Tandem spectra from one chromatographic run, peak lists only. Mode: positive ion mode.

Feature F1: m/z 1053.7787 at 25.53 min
[1053.7759, 999];
[843.5417, 9];
[772.5262, 14];
[771.5217, 29]

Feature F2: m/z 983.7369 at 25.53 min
[983.7357, 999]

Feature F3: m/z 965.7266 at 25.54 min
[965.7248, 999];
[683.4679, 13]

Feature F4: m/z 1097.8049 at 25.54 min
[1097.8030, 999];
[887.5654, 15];
[816.5526, 26];
[815.5489, 56]

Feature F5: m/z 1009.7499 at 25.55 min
[1009.7515, 999];
[813.5317, 5];
[800.5220, 5];
[799.5173, 11];
[728.4980, 8];
[727.4983, 17]

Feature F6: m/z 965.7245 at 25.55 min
[965.7242, 999]

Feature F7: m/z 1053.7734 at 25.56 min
[1053.7778, 999];
[857.5602, 11];
[843.5455, 13];
[772.5249, 18];
[771.5227, 41];
[727.4965, 7]

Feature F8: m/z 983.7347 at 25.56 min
[983.7364, 999];
[309.2796, 19]

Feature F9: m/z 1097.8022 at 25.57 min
[1097.8052, 999];
[887.5662, 19];
[816.5519, 33];
[815.5493, 86]

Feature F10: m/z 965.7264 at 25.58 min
[965.7257, 999];
[683.4711, 14]

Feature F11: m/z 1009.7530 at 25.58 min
[1009.7529, 999];
[813.5347, 6];
[799.5165, 11];
[728.5012, 7];
[727.4991, 21]

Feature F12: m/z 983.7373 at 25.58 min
[983.7364, 999];
[981.6992, 22];
[701.4794, 15];
[309.2793, 25]

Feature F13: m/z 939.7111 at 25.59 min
[939.7115, 999]

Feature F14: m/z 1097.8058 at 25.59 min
[1097.8046, 999];
[887.5728, 22];
[816.5530, 33];
[815.5486, 49]

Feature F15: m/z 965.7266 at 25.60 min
[965.7252, 999];
[684.4762, 6];
[683.4703, 9]

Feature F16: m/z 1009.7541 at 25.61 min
[1009.7527, 999];
[799.5172, 8];
[728.5009, 8];
[727.4965, 13]

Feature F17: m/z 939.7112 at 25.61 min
[939.7105, 999]

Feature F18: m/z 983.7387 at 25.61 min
[983.7365, 999];
[981.6999, 44]

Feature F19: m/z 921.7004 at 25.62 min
[921.6999, 999]

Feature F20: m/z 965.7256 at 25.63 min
[965.7255, 999];
[755.4918, 6];
[683.4700, 9]

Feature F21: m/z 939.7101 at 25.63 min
[939.7104, 999];
[309.2800, 13]

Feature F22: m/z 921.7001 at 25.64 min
[921.6998, 999]

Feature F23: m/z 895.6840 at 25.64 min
[895.6846, 999]

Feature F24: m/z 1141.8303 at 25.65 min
[1141.8304, 999];
[859.5809, 55]

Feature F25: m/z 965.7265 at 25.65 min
[965.7254, 999];
[755.4924, 8];
[684.4747, 6];
[683.4699, 14]

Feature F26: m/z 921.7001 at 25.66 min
[921.6995, 999];
[639.4458, 6]

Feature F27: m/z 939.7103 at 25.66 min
[939.7095, 999];
[937.6721, 22];
[309.2801, 15]

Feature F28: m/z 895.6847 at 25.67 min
[895.6834, 999];
[309.2792, 17]

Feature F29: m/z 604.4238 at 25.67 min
[604.4233, 999]

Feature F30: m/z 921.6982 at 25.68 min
[921.6985, 999];
[711.4637, 5];
[639.4451, 7]

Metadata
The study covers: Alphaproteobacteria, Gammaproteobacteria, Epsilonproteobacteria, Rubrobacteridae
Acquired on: maXis
Preparation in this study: Cultures (100 mL, mostly ASW/HD 1:10) grown 3-5 days; biomass extracted with acetone, reconstituted in acetonitrile; UPLC C18 column, positive ESI, Bruker maXis HD QToF, data-dependent MS/MS.
Method: C18 reversed phase, positive ESI, maXis QToF
Material: bacterial cells
Extract: acetone extract of biomass
Study: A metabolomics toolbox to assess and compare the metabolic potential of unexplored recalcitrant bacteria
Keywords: recalcitrant bacteria, marine bacteria, soil bacteria, novel bacteria species
